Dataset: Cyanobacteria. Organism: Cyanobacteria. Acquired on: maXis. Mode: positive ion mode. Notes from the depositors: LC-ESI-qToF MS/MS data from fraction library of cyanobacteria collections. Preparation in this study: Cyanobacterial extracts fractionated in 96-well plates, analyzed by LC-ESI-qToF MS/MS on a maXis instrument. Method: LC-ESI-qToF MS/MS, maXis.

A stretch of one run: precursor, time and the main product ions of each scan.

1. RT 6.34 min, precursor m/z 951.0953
#Mass	relative abundance
391.107	4
447.067	43
448.070	11
449.066	62
450.069	22
451.063	24
452.065	6
483.044	23
484.047	9
485.042	100
486.044	32
487.039	64
488.041	19
489.035	14
490.037	3

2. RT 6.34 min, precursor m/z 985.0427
#Mass	relative abundance
188.054	13
268.133	10
309.013	10
353.129	12
389.111	21
391.104	18
400.032	12
402.029	11
403.037	14
415.050	20
425.083	13
487.005	69
488.012	25
489.003	100
490.011	24
491.002	30
493.000	10
522.982	10

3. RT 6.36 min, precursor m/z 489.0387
#Mass	relative abundance
166.089	4
181.000	6
182.994	4
188.053	10
190.048	4
209.996	4
391.112	9
427.082	6
429.080	7
448.069	14
449.064	100
450.068	50
451.061	72
452.064	20
453.060	4
486.045	16
487.039	88
489.036	22

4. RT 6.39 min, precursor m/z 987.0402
#Mass	relative abundance
171.018	9
188.051	10
309.008	13
389.105	15
400.030	7
401.040	13
415.056	19
417.047	24
425.086	12
453.025	11
487.008	63
488.010	27
489.004	100
490.006	16
491.001	35
524.985	9
526.980	12
528.969	10

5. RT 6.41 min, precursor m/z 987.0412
#Mass	relative abundance
188.050	16
202.063	12
299.983	12
309.013	16
389.109	44
390.112	13
402.036	16
415.056	39
427.087	12
447.060	20
483.042	13
487.006	82
488.009	24
489.005	100
490.007	15
491.002	54
522.979	17
987.034	15

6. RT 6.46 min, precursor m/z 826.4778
#Mass	relative abundance
154.095	13
155.087	12
175.120	10
185.133	10
318.115	11
319.223	10
341.198	16
368.242	11
415.251	10
449.069	13
450.069	13
486.045	10
565.331	11
678.321	10
726.419	26
755.466	11
777.955	11
826.469	100

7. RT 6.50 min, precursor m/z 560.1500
#Mass	relative abundance
112.021	8
126.037	29
152.001	13
154.012	8
157.080	24
220.055	13
243.121	10
308.054	10
336.195	8
375.917	8
485.038	9
522.167	18
524.167	17
525.170	13
557.990	11
558.147	100
558.339	11
560.143	84

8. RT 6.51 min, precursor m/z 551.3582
#Mass	relative abundance
112.020	8
143.067	9
145.061	14
153.057	9
162.062	9
163.072	10
183.035	10
187.977	13
188.048	8
244.081	10
251.210	11
261.084	8
273.167	11
297.173	9
373.247	8
448.247	9
530.682	8
551.353	100

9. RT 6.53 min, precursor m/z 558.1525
#Mass	relative abundance
154.003	8
160.109	9
168.045	8
174.084	7
276.152	7
285.117	8
291.185	8
308.059	11
317.229	9
351.200	7
372.186	8
373.244	8
393.699	9
467.740	9
522.169	31
524.172	8
539.229	8
558.147	100

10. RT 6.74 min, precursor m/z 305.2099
#Mass	relative abundance
92.058	6
119.084	6
121.104	5
139.078	5
158.963	6
169.105	5
206.154	8
217.116	6
223.149	5
234.154	5
251.175	7
265.136	5
283.259	8
302.165	5
303.105	9
303.150	5
303.198	16
305.210	100

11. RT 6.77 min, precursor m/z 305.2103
#Mass	relative abundance
149.031	6
151.076	7
178.106	7
183.073	7
206.158	6
220.924	7
221.194	7
230.967	6
256.933	6
266.161	6
270.238	7
283.152	6
296.141	7
298.055	6
303.100	8
303.137	7
303.237	7
305.208	100

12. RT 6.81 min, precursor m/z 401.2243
#Mass	relative abundance
110.074	11
145.101	10
152.052	11
155.087	10
177.030	13
177.062	19
178.067	32
184.125	10
204.094	15
210.143	10
288.113	11
338.197	19
356.664	13
370.176	13
370.218	100
371.219	14
399.301	11
401.228	13

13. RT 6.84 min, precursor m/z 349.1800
#Mass	relative abundance
109.107	6
201.091	6
230.160	5
231.084	6
249.176	5
251.102	6
263.159	6
264.905	7
271.325	7
278.107	6
281.997	6
289.087	7
305.217	5
305.262	6
309.180	8
325.031	6
347.206	6
349.178	100

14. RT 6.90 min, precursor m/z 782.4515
#Mass	relative abundance
140.061	12
150.062	11
159.971	10
160.823	13
197.095	10
222.070	11
268.183	11
286.992	11
288.163	10
321.249	11
348.200	10
366.243	13
399.298	12
416.981	12
446.125	10
768.497	16
780.576	13
782.441	100

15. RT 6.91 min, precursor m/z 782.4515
#Mass	relative abundance
121.117	9
206.098	8
226.949	9
293.145	12
317.212	15
334.133	8
378.240	9
381.778	8
389.226	8
395.154	9
405.218	10
427.221	8
427.258	8
444.190	8
476.173	8
484.219	8
644.325	8
782.449	100

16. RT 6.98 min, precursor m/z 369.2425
#Mass	relative abundance
117.075	6
205.119	7
223.077	6
227.165	6
230.118	6
249.110	6
253.125	6
264.964	6
284.221	6
293.241	6
326.875	6
336.879	8
340.182	6
343.018	6
347.173	7
358.214	6
366.199	6
369.240	100

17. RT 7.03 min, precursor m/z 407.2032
#Mass	relative abundance
105.068	10
135.114	10
158.966	9
178.069	10
184.127	11
239.157	10
253.001	22
258.127	10
303.136	13
304.137	11
321.243	13
330.216	14
350.302	10
386.216	10
388.296	15
390.270	10
405.293	15
407.198	100

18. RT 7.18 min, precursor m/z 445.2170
#Mass	relative abundance
114.126	4
129.105	5
187.137	5
197.129	5
222.065	4
237.221	4
247.095	4
262.130	5
314.177	5
340.144	100
340.196	5
341.146	40
342.151	13
362.790	4
396.231	5
409.264	5
443.282	12
445.212	12

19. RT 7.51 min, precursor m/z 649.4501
#Mass	relative abundance
129.053	9
184.071	9
188.100	8
301.076	8
307.164	8
319.224	100
320.227	42
322.239	9
323.212	8
351.206	12
353.214	46
354.219	9
379.251	8
437.205	8
514.273	8
647.314	15
647.428	13
649.451	13

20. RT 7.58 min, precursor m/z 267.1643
#Mass	relative abundance
70.022	6
109.102	7
111.118	7
117.090	6
153.126	6
159.144	5
173.155	5
183.067	5
183.830	5
185.190	5
193.193	6
211.205	12
223.949	7
229.216	100
239.159	8
247.227	8
251.203	5
267.165	15

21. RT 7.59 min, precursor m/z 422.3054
#Mass	relative abundance
131.071	7
131.950	7
140.051	7
168.048	8
175.117	8
208.078	9
250.085	8
272.139	9
297.183	8
315.263	8
321.132	8
339.220	8
369.194	8
392.768	9
410.702	9
420.223	10
420.262	12
422.301	100

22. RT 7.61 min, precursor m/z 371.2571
#Mass	relative abundance
111.974	6
113.964	5
131.092	5
144.982	5
164.966	5
171.128	6
187.143	6
202.063	5
204.003	5
227.867	6
250.223	5
295.042	7
309.209	8
328.234	8
339.190	5
354.293	5
369.252	13
371.255	100

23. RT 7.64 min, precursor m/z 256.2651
#Mass	relative abundance
98.060	1
109.101	2
111.077	2
114.092	2
133.100	2
158.996	1
171.137	2
183.917	1
184.009	1
189.160	1
203.981	2
211.210	1
215.118	2
220.112	2
222.160	1
229.074	1
243.088	2
256.263	100

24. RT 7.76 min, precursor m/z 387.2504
#Mass	relative abundance
135.081	12
175.089	12
192.142	10
205.122	10
209.152	10
217.117	10
218.123	10
258.158	28
285.915	9
308.159	11
319.223	45
320.222	13
356.203	18
367.205	14
371.228	10
385.229	25
385.291	15
387.245	100

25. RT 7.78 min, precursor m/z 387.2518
#Mass	relative abundance
152.051	24
203.106	28
217.120	95
218.128	33
221.142	26
258.158	100
259.165	69
275.166	22
287.148	33
299.162	80
300.162	35
301.218	22
319.227	57
320.224	24
366.827	24
384.708	22
385.142	49
385.237	39

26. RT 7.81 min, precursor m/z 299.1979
#Mass	relative abundance
98.067	4
107.090	5
121.102	6
135.117	10
139.112	5
149.129	8
150.132	5
155.106	8
167.151	5
196.224	5
205.197	13
219.215	5
220.215	16
237.221	5
239.228	5
251.200	23
297.240	7
299.196	100

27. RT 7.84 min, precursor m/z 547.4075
#Mass	relative abundance
143.066	5
237.222	3
293.179	100
294.182	24
311.189	45
312.192	15
329.201	6
348.100	5
412.281	5
483.365	4
545.379	7
547.404	22

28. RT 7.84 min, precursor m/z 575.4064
#Mass	relative abundance
191.109	10
237.217	17
241.180	17
259.103	9
273.144	8
277.208	14
279.206	13
295.145	14
295.215	12
299.194	100
300.197	27
352.178	8
390.260	8
531.431	17
532.420	11
549.431	9
551.446	9
575.401	72

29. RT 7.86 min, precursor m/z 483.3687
#Mass	relative abundance
105.081	57
184.041	47
185.044	62
208.171	49
222.052	50
231.063	44
265.180	52
269.120	49
290.096	57
292.194	51
309.144	62
312.239	50
347.217	43
441.325	44
447.061	51
468.322	45
481.263	100
481.342	51

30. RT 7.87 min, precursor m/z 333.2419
#Mass	relative abundance
61.905	7
133.099	7
134.975	7
190.166	7
198.147	9
209.028	10
239.233	23
251.238	7
266.998	7
267.214	12
291.229	7
293.176	13
311.189	10
313.182	9
313.275	17
331.222	9
331.260	22
333.239	100

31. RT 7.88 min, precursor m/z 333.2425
#Mass	relative abundance
131.085	8
132.099	9
145.101	7
173.095	6
175.033	7
184.124	7
203.185	7
222.147	7
251.137	8
285.218	8
286.238	10
295.100	7
311.187	6
313.272	18
318.278	7
325.164	7
331.264	16
333.241	100

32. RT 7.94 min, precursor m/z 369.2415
#Mass	relative abundance
109.101	5
116.071	6
135.116	7
140.136	6
165.022	6
200.073	7
212.901	6
228.152	5
248.136	5
281.178	5
285.144	6
299.194	7
340.217	7
343.389	6
345.220	7
366.262	5
367.314	5
369.238	100

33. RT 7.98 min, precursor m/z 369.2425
#Mass	relative abundance
133.082	3
133.105	3
195.022	3
228.033	3
245.944	4
257.204	3
275.125	4
281.166	3
289.158	4
294.188	3
299.192	8
300.917	3
306.195	3
308.141	3
326.159	3
329.250	3
367.277	4
369.238	100

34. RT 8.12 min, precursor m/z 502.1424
#Mass	relative abundance
117.069	16
131.087	10
133.100	8
139.046	9
140.049	8
141.055	8
155.046	9
158.097	9
158.964	9
159.116	10
175.034	8
220.112	11
299.043	9
344.214	12
373.906	9
374.250	100
375.250	26
376.245	13

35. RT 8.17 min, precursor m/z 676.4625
#Mass	relative abundance
107.086	13
135.121	13
140.049	11
153.037	12
238.105	13
292.134	18
311.192	13
319.063	12
329.229	12
346.246	13
346.272	11
372.235	18
373.235	19
390.245	100
391.248	38
517.654	12
674.442	24
676.466	33

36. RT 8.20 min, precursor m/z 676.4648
#Mass	relative abundance
113.025	9
149.040	12
149.113	8
180.056	9
291.209	8
358.222	18
359.220	11
372.230	10
373.236	14
378.276	8
390.247	100
391.250	24
392.249	11
394.719	9
512.190	8
624.927	11
674.457	11
676.462	21

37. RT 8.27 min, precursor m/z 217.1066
#Mass	relative abundance
67.082	7
101.980	5
102.095	5
152.101	7
183.116	6
191.111	7
192.023	6
192.979	8
194.986	5
215.091	5
215.120	11
217.104	100

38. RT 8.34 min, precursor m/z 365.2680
#Mass	relative abundance
149.094	34
150.099	7
157.104	8
165.045	7
165.086	10
180.112	9
193.116	9
222.160	20
263.053	7
263.162	100
264.164	22
320.274	10
347.259	16
348.261	12
362.699	7
363.166	34
363.244	11
365.266	98

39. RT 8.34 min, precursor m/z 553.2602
#Mass	relative abundance
105.069	10
124.969	10
170.105	10
203.100	10
275.122	11
296.871	11
297.139	11
323.158	10
327.138	10
393.167	10
408.728	10
421.285	10
467.088	10
501.058	10
551.209	11
551.286	10
551.356	18
553.258	100

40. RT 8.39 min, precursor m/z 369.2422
#Mass	relative abundance
171.945	4
183.046	4
187.150	4
192.998	4
215.041	4
219.076	4
245.230	4
279.203	4
303.997	4
305.352	5
313.219	4
313.788	4
315.143	5
321.128	5
357.663	6
366.270	5
367.330	4
369.239	100

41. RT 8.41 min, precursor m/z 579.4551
#Mass	relative abundance
105.070	11
150.089	10
164.101	3
267.135	4
269.162	7
280.132	3
314.209	3
370.349	3
372.366	4
414.371	4
485.256	3
502.296	3
515.337	3
549.327	3
576.377	4
577.332	4
577.436	3
579.450	100

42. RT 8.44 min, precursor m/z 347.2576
#Mass	relative abundance
149.130	4
220.002	3
235.046	6
239.234	11
254.120	4
286.312	4
296.202	4
301.141	4
307.174	3
316.735	3
331.218	4
339.234	5
341.198	3
343.035	3
345.077	4
345.153	6
345.241	20
347.254	100

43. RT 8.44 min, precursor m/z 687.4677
#Mass	relative abundance
99.027	4
105.070	4
118.079	6
153.064	5
178.122	5
200.099	4
226.952	6
327.148	5
347.256	11
355.228	100
356.228	19
357.227	9
372.246	7
392.247	5
494.162	5
519.109	4
683.431	6
684.445	9

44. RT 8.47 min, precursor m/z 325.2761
#Mass	relative abundance
95.090	8
109.104	12
121.100	12
123.115	10
125.098	10
125.129	8
151.150	15
173.148	8
206.175	7
207.102	8
223.166	11
231.209	9
243.208	11
261.217	9
279.232	100
280.234	26
281.245	8
325.277	11

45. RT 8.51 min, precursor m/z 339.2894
#Mass	relative abundance
135.119	5
179.139	4
223.101	5
230.217	4
235.117	3
235.166	4
245.156	4
249.139	4
272.944	4
275.264	5
276.083	4
277.215	4
279.244	5
295.850	4
296.336	5
320.117	5
337.204	4
339.286	100

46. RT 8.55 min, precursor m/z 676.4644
#Mass	relative abundance
182.094	6
194.086	6
230.103	6
249.170	6
347.255	100
348.256	44
349.261	14
354.281	7
358.237	9
390.247	34
391.255	16
393.088	6
405.264	6
412.230	15
591.311	6
661.448	7
674.470	7
676.465	7

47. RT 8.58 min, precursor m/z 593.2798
#Mass	relative abundance
140.049	10
143.037	11
147.081	11
158.968	10
164.113	10
202.120	10
227.180	11
381.229	10
469.809	11
506.233	11
533.247	20
534.240	17
535.248	11
547.306	11
550.234	11
591.353	12
591.440	12
593.271	100

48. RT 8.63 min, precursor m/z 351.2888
#Mass	relative abundance
145.108	4
153.096	3
161.128	3
163.145	3
177.159	3
187.153	3
208.881	3
225.129	3
255.238	3
267.210	3
297.173	3
309.218	3
313.289	5
333.270	10
335.287	3
349.182	38
349.271	7
351.286	100

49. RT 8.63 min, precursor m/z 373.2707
#Mass	relative abundance
106.083	7
129.078	7
132.105	10
163.006	5
195.138	5
207.147	5
220.930	5
260.241	8
266.105	6
286.241	7
289.123	6
297.241	5
328.232	6
348.282	5
350.238	6
354.205	6
371.253	25
373.268	100

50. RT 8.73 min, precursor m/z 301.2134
#Mass	relative abundance
102.065	4
103.079	4
104.081	5
118.098	5
139.116	5
155.110	5
172.152	4
188.165	4
222.226	4
237.219	5
239.237	14
240.241	18
257.246	40
258.251	78
259.253	18
260.255	5
276.265	8
301.210	100

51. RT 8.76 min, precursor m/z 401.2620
#Mass	relative abundance
105.073	4
162.967	3
224.149	3
251.125	3
257.241	3
276.219	4
295.192	4
297.231	3
300.161	3
301.217	3
320.039	3
354.188	3
356.179	4
359.307	4
387.140	4
399.205	5
399.284	5
401.260	100

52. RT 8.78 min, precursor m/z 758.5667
#Mass	relative abundance
145.109	12
158.976	11
185.049	12
267.174	12
279.140	11
356.261	12
379.297	13
380.288	11
381.289	19
401.258	100
402.265	65
403.266	32
446.223	13
601.317	11
696.312	11
751.801	12
755.464	17
756.405	14

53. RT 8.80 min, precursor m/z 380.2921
#Mass	relative abundance
48.987	5
112.021	16
123.113	5
141.090	6
143.064	31
144.067	7
144.103	5
158.965	5
164.149	6
229.194	8
233.228	6
268.263	21
313.214	11
314.206	6
363.237	5
366.080	6
377.230	7
380.290	100

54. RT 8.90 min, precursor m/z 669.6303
#Mass	relative abundance
97.106	3
156.108	3
289.188	3
324.329	8
325.335	5
327.229	5
346.307	100
347.255	12
347.313	25
347.367	3
348.317	5
363.173	3
431.158	3
443.054	3
512.325	3
667.413	10

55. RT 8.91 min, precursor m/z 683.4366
#Mass	relative abundance
196.121	12
203.154	14
211.148	11
266.099	11
304.178	11
321.154	11
346.307	11
358.272	17
359.249	11
361.271	23
384.185	11
390.247	18
413.207	14
414.227	11
680.394	30
681.352	11
681.444	12
683.431	100

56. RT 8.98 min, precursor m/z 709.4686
#Mass	relative abundance
146.101	8
183.122	8
201.032	9
253.141	9
255.175	9
278.168	8
295.265	8
321.197	9
413.246	10
442.208	8
532.252	9
541.341	8
580.376	8
587.325	10
618.665	11
707.459	19
707.505	11
709.463	100

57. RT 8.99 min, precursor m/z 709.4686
#Mass	relative abundance
97.010	7
106.046	7
152.061	7
161.131	7
171.111	6
222.121	7
286.103	7
368.178	7
412.240	7
414.223	7
415.216	7
416.216	9
516.292	7
539.258	7
695.913	7
705.502	7
707.431	12
709.463	100

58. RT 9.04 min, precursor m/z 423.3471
#Mass	relative abundance
97.063	7
109.066	7
135.004	7
140.080	10
147.993	8
166.070	6
177.102	9
204.134	7
220.937	7
268.109	6
285.155	6
315.314	8
341.170	6
357.202	8
407.374	6
421.297	10
421.719	6
423.344	100

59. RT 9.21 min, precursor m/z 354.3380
#Mass	relative abundance
158.966	9
187.061	6
201.165	8
220.936	7
261.296	8
268.305	5
282.322	7
288.938	7
294.317	11
312.325	16
313.295	13
332.306	7
351.190	7
352.224	6
352.293	7
354.337	100

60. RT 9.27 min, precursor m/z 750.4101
#Mass	relative abundance
130.971	10
131.092	10
158.964	11
260.104	12
271.083	10
281.847	10
294.155	11
385.243	12
429.148	10
439.267	10
709.381	100
710.383	45
711.384	35
712.386	23
746.848	13
747.040	11
747.411	10
747.470	12

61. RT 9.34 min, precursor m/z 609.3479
#Mass	relative abundance
135.001	11
185.118	12
208.089	12
217.202	13
275.109	11
282.326	14
322.211	12
407.222	13
421.236	24
476.269	12
494.264	15
522.306	18
523.304	13
580.298	11
581.309	26
582.316	13
607.482	49
609.345	100

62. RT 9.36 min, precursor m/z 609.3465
#Mass	relative abundance
105.069	8
158.963	9
187.072	9
404.917	9
421.231	13
422.331	10
479.235	9
506.804	9
521.302	8
522.307	10
523.297	11
568.826	8
581.308	11
582.341	18
606.444	10
606.938	11
607.476	24
609.343	100

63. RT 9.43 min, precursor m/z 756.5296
#Mass	relative abundance
168.066	11
194.100	12
232.090	11
255.184	11
305.097	12
429.288	12
475.339	11
492.788	12
580.488	41
581.492	20
681.389	12
695.359	11
711.392	38
712.380	53
713.390	26
754.440	13
754.495	14
756.521	100

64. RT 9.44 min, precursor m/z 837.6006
#Mass	relative abundance
98.061	10
99.065	12
126.051	11
127.051	11
169.115	11
213.120	10
226.949	23
234.144	10
322.273	11
430.290	100
431.296	45
432.296	18
567.890	14
574.378	10
583.303	15
768.164	14
813.833	10
835.498	15

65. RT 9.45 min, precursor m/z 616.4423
#Mass	relative abundance
131.087	9
149.043	10
232.139	10
366.218	10
372.234	60
373.238	18
390.245	100
391.249	38
392.255	17
598.424	21
599.439	21
606.610	9
611.325	11
613.344	18
614.345	13
614.407	9
614.452	10
616.444	59

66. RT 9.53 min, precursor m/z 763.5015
#Mass	relative abundance
98.059	8
127.040	8
161.128	11
215.088	8
226.954	9
236.150	8
325.119	12
329.121	8
362.874	9
382.302	15
401.338	8
404.315	9
495.289	9
509.270	10
748.955	8
760.453	9
761.452	11
763.496	100

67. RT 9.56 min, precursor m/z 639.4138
#Mass	relative abundance
166.069	81
192.142	86
209.057	75
238.018	84
240.975	73
243.174	100
258.223	79
291.168	87
313.143	76
341.220	81
373.255	79
406.208	90
432.113	78
441.267	78
452.246	75
492.253	76
563.813	76
585.487	78

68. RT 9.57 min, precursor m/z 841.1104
#Mass	relative abundance
158.962	16
226.954	22
395.072	22
397.070	42
430.907	16
566.880	22
658.182	20
659.181	18
767.152	37
768.164	22
769.152	67
770.145	35
771.146	16
803.113	22
805.134	28
806.127	21
839.106	41
841.105	100

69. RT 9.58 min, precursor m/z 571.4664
#Mass	relative abundance
104.061	8
144.047	10
145.054	8
147.115	8
158.961	9
200.130	15
266.112	8
297.118	8
303.193	19
337.237	9
362.935	8
422.336	8
488.411	9
498.371	8
568.356	8
569.315	37
569.547	9
571.463	100

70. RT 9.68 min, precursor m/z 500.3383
#Mass	relative abundance
158.964	23
184.890	7
203.148	9
225.103	9
226.952	22
227.024	7
231.154	8
293.206	10
294.941	11
320.861	8
362.926	20
367.315	17
431.232	9
433.267	8
472.344	9
485.336	13
498.440	9
500.335	100

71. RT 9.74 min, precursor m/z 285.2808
#Mass	relative abundance
109.896	8
111.120	7
122.106	6
125.133	7
133.104	9
139.109	6
155.184	6
159.136	11
177.157	6
184.968	8
185.152	6
187.169	6
189.162	7
205.201	6
215.198	6
268.298	10
270.266	6
285.278	100

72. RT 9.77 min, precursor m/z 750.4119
#Mass	relative abundance
244.165	3
292.133	4
390.207	4
406.240	4
641.277	4
642.277	5
653.329	3
655.312	4
693.350	6
694.362	5
695.347	3
708.020	4
709.377	100
710.382	53
711.041	4
711.378	58
712.383	24
713.380	8

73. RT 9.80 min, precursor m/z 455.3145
#Mass	relative abundance
103.054	8
184.908	9
186.077	9
201.085	9
282.308	8
304.171	7
331.091	10
367.208	7
374.340	7
381.330	9
387.238	7
388.856	7
413.265	11
432.853	8
453.080	7
453.298	13
453.336	8
455.312	100

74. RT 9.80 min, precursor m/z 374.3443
#Mass	relative abundance
103.054	15
105.079	8
111.045	9
122.096	7
146.069	8
158.963	6
226.956	7
241.102	7
287.161	6
309.102	9
333.272	14
372.163	16
372.240	7
374.339	100
